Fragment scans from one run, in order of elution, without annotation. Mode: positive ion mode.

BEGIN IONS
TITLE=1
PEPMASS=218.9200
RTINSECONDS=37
78.9111 1
80.9480 20
82.9451 100
90.9768 22
98.9190 2
131.0856 2
145.1018 2
154.8943 1
159.1175 1
173.0962 1
173.1328 2
177.8683 1
196.2453 1
200.9259 2
END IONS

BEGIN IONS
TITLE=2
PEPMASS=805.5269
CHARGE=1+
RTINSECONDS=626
86.0964 13
124.9998 7
184.0734 100
185.0767 12
805.5308 45
END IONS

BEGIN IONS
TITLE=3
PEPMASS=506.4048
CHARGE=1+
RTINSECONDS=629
86.0965 2
104.1070 100
132.1020 16
506.4056 89
END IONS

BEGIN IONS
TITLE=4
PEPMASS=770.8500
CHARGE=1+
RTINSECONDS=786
90.9765 30
91.9258 4
158.9645 32
226.9519 100
294.9410 5
305.1617 4
355.0155 5
362.9264 27
367.3563 4
430.9125 9
535.1829 4
573.4928 4
600.5175 4
726.9459 4
END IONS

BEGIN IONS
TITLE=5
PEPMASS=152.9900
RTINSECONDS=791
88.0043 6
88.9524 25
89.0020 50
97.0096 5
98.0073 29
100.0143 9
101.0114 6
106.9630 9
111.9684 100
112.0180 14
117.9596 17
129.9790 55
135.9702 10
140.9754 7
END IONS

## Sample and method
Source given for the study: environmental samples
Mass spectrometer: Q Exactive
Sample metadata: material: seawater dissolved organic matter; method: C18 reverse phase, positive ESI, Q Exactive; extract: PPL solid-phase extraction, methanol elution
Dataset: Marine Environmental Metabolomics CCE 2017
